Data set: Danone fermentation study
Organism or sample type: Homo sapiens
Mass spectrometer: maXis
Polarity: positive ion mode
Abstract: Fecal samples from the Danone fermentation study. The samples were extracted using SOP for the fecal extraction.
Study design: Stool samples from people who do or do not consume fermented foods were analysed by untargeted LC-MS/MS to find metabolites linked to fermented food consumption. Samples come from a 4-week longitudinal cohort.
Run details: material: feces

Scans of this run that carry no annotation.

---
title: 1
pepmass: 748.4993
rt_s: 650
x: [748.5006, 745.5186, 745.1520, 744.8286, 744.4940, 729.5094, 726.8442, 726.5019, 726.2325, 726.1702, 726.0912, 725.8344, 725.4988, 725.1529, 724.8156, 615.5995, 226.9490, 158.9678]
intensity: [101, 77, 136, 306, 153, 54, 148, 179, 54, 719, 59, 956, 999, 166, 209, 65, 272, 53]

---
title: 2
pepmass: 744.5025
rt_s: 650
x: [744.4999, 742.5046, 726.4897, 726.1587, 725.8311, 725.5717, 725.4987, 725.1631, 724.8037, 596.4929, 472.8874, 469.9364, 362.9215, 265.9605, 226.9533, 158.9656, 150.1292, 132.9828]
intensity: [789, 201, 235, 441, 647, 100, 999, 91, 90, 77, 151, 129, 120, 138, 257, 140, 213, 75]

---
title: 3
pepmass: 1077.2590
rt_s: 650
x: [1077.2557, 1075.7362, 1075.6515, 1073.7417, 1052.7128, 1036.4723, 989.6815, 930.7976, 929.1367, 928.1370, 770.8248, 563.3916, 517.0853, 430.9129, 379.7481, 362.9203, 226.9503, 206.0205]
intensity: [999, 175, 32, 47, 33, 40, 35, 31, 34, 38, 52, 31, 47, 102, 31, 39, 360, 34]

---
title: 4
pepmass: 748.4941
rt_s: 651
x: [748.4954, 745.5068, 745.1686, 744.8317, 744.4927, 726.8382, 726.4986, 726.1677, 725.8287, 725.7452, 725.4977, 725.1584, 724.8188, 709.3817, 615.5797, 430.9287, 362.9182, 226.9504]
intensity: [88, 156, 557, 319, 225, 66, 192, 821, 999, 74, 931, 60, 145, 104, 63, 66, 91, 240]

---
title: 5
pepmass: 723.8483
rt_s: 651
x: [721.4945, 709.8762, 703.2285, 686.4498, 686.3975, 685.4419, 685.3695, 554.3745, 498.9037, 467.3202, 371.2427, 365.1511, 331.2203, 271.1546, 226.9517, 186.1240, 158.9621, 117.0914]
intensity: [267, 141, 184, 513, 169, 999, 154, 184, 138, 163, 160, 151, 181, 129, 612, 132, 178, 224]

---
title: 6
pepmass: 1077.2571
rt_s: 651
x: [1077.2539, 1075.7242, 1075.2903, 838.8563, 725.8377, 608.9841, 566.8854, 498.8962, 469.9253, 430.9116, 362.9242, 337.1014, 327.9224, 313.2011, 294.9385, 230.9786, 226.9510, 158.9617]
intensity: [999, 150, 47, 44, 33, 31, 40, 55, 36, 88, 139, 59, 36, 44, 37, 33, 365, 45]

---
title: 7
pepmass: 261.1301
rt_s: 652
x: [261.1320, 245.1758, 243.1307, 193.0061, 179.1050, 177.0902, 164.1047, 160.0744, 90.9763]
intensity: [999, 37, 21, 21, 21, 23, 29, 25, 31]

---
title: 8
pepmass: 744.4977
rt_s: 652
x: [744.4988, 741.9963, 741.4372, 740.5048, 726.8328, 726.5042, 726.1654, 725.8368, 725.6846, 725.4933, 709.4102, 469.9478, 416.8660, 294.9401, 226.9466, 158.9658, 150.1246, 129.9912]
intensity: [714, 110, 62, 57, 103, 174, 537, 999, 68, 446, 71, 70, 52, 68, 140, 141, 127, 62]

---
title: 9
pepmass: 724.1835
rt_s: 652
x: [722.5771, 722.4832, 721.5021, 720.8227, 712.1782, 686.4387, 685.4354, 679.4633, 612.5302, 561.3607, 551.3312, 430.9178, 371.2400, 248.1585, 244.1635, 226.9530, 87.0446]
intensity: [132, 144, 177, 158, 110, 347, 999, 118, 93, 108, 100, 97, 102, 93, 93, 266, 104]

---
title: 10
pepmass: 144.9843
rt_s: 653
x: [144.9815, 131.9611, 123.9644, 121.9662]
intensity: [337, 105, 63, 999]

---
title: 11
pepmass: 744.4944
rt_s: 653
x: [744.4951, 726.8377, 726.4994, 726.1627, 725.8293, 725.7452, 725.5008, 725.1002, 469.9308, 430.9035, 362.9214, 336.9331, 265.9604, 226.9485, 158.9629, 150.1291, 134.9998, 90.9762]
intensity: [999, 174, 348, 521, 823, 72, 665, 89, 68, 96, 113, 72, 72, 245, 153, 78, 105, 93]

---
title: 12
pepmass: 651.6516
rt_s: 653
x: [649.4363, 648.4344, 648.3966, 648.0836, 647.7552, 430.9149, 379.9149, 362.9242, 339.1077, 338.1096, 337.1054, 337.0606, 243.0176, 226.9489, 200.9515, 175.0297, 158.9639, 90.9758]
intensity: [89, 106, 86, 45, 39, 57, 75, 46, 55, 205, 999, 33, 33, 168, 44, 41, 74, 43]

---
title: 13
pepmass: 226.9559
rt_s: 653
x: [158.9637, 144.0972, 108.9887, 91.9827, 90.9771]
intensity: [399, 46, 39, 23, 999]

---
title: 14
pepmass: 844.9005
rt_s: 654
x: [842.5761, 842.2506, 841.8837, 841.5532, 841.2314, 840.9072, 826.9090, 823.5703, 823.2471, 822.9086, 822.5754, 822.2311, 821.0509, 777.5176, 725.5103, 498.8984, 226.9467, 200.9478]
intensity: [181, 241, 226, 272, 622, 116, 153, 136, 283, 507, 999, 470, 127, 113, 127, 156, 838, 127]

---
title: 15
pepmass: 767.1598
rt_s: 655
x: [764.4902, 764.1677, 763.8499, 763.5082, 745.4916, 745.1511, 744.8286, 744.4957, 744.1608, 725.8311, 725.4996, 566.8842, 498.9037, 430.9154, 362.9244, 226.9506, 158.9634, 101.0712]
intensity: [113, 123, 138, 154, 93, 77, 279, 179, 177, 90, 102, 208, 179, 172, 212, 999, 350, 361]

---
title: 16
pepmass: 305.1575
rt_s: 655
x: [305.1587, 303.1297, 303.0901, 276.1388, 236.9284, 218.0433, 212.2403, 170.9598, 169.0099, 113.0602, 82.9430]
intensity: [999, 62, 30, 29, 34, 26, 36, 22, 21, 20, 31]

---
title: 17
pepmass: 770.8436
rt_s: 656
x: [768.7686, 745.4987, 745.1826, 744.8436, 744.5034, 744.1634, 725.8297, 725.5100, 635.8669, 634.8693, 566.8846, 498.9035, 430.9132, 362.9286, 227.9545, 226.9518, 158.9663, 90.9772]
intensity: [92, 91, 131, 187, 117, 119, 112, 69, 50, 113, 155, 252, 214, 179, 62, 999, 420, 64]

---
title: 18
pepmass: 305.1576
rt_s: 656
x: [305.1565, 303.1805, 303.1441, 212.2345, 163.1115, 91.0757, 91.0568, 82.9438]
intensity: [999, 30, 24, 57, 32, 20, 40, 23]

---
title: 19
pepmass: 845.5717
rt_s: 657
x: [844.0598, 843.5627, 842.5618, 841.9152, 841.5504, 828.6553, 823.2423, 822.9117, 822.5717, 822.5025, 822.2387, 814.5403, 404.9127, 362.9232, 226.9517, 216.9229, 162.9972, 158.9623]
intensity: [488, 675, 186, 465, 104, 106, 541, 985, 999, 143, 628, 138, 122, 210, 925, 150, 106, 193]

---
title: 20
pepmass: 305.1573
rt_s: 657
x: [305.1574, 303.1797, 303.1436, 303.0986, 265.1670, 236.0361, 213.2348, 212.2408, 198.2289, 190.0150, 123.0380, 103.9945, 91.0528, 80.0518]
intensity: [999, 20, 22, 18, 44, 27, 22, 62, 29, 18, 27, 21, 17, 28]

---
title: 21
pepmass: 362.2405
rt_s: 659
x: [362.2416, 360.3656, 320.9361, 274.1032, 243.1042, 229.7990, 227.9514, 226.9519, 226.8923, 164.0239, 161.1443, 159.9639, 158.9638, 90.9766]
intensity: [999, 26, 19, 19, 21, 24, 74, 675, 23, 19, 23, 19, 622, 617]

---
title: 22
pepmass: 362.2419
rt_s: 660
x: [362.2413, 360.3673, 360.2144, 324.3526, 319.1329, 301.2160, 238.2653, 227.9533, 226.9508, 226.9173, 225.7480, 167.1168, 159.9647, 158.9652, 151.0993, 148.8253, 90.9769, 90.8644]
intensity: [999, 35, 20, 10, 10, 11, 12, 9, 430, 42, 14, 14, 10, 350, 11, 21, 315, 11]

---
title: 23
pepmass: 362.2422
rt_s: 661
x: [362.2428, 360.3610, 360.3110, 293.1331, 274.0314, 268.3070, 236.0760, 228.9598, 227.9501, 226.9525, 226.9012, 226.8801, 210.9978, 159.9668, 159.9451, 158.9638, 90.9771]
intensity: [999, 17, 8, 6, 12, 8, 12, 12, 19, 242, 10, 8, 12, 7, 9, 185, 241]

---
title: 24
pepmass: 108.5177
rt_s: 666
x: [105.0151, 99.9510, 97.0111, 96.0102, 95.0082, 90.9464, 90.9053, 87.0034, 86.0070, 85.9570, 77.9992]
intensity: [68, 85, 112, 550, 190, 109, 54, 999, 190, 65, 82]

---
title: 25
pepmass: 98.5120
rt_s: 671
x: [97.0082, 96.0090, 92.9474, 90.9467, 88.0040, 87.0042, 86.0057, 77.9939]
intensity: [94, 919, 48, 150, 70, 999, 39, 47]

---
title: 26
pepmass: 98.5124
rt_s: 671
x: [97.0098, 96.0095, 95.9695, 95.0098, 90.9483, 89.9650, 89.0026, 88.9523, 88.0048, 87.0043, 86.0062, 77.9998, 74.9565, 74.9397]
intensity: [151, 733, 37, 21, 203, 21, 32, 32, 114, 999, 81, 47, 33, 31]

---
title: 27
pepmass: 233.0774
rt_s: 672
x: [233.0784, 229.9497, 215.0243, 211.9407, 209.9428, 209.0619, 208.9600, 206.9368, 205.0242, 197.0174, 193.9289, 188.9208, 175.9186, 155.9736, 123.9711, 118.9684, 118.9437, 113.9644]
intensity: [999, 70, 49, 213, 132, 107, 58, 110, 103, 52, 81, 164, 47, 134, 45, 52, 58, 60]

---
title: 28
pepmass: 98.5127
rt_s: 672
x: [97.0091, 96.0097, 95.0142, 90.9463, 88.0068, 87.0038, 86.0034, 80.9628, 77.9998]
intensity: [117, 821, 31, 62, 53, 999, 46, 27, 79]

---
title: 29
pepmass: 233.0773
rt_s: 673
x: [233.0776, 228.9659, 227.9529, 224.9222, 211.9405, 210.9384, 205.9248, 193.9307, 191.9414, 188.9219, 179.0075, 173.0719, 170.9115, 169.9293, 162.8986, 161.9095, 113.9622, 105.0342]
intensity: [999, 129, 83, 89, 547, 80, 108, 98, 83, 197, 92, 77, 206, 151, 74, 92, 157, 212]

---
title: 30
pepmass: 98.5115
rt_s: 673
x: [97.0035, 96.0097, 95.0118, 89.9619, 88.9547, 88.0071, 87.0045, 86.0074, 77.9993]
intensity: [52, 885, 76, 40, 43, 56, 999, 47, 66]
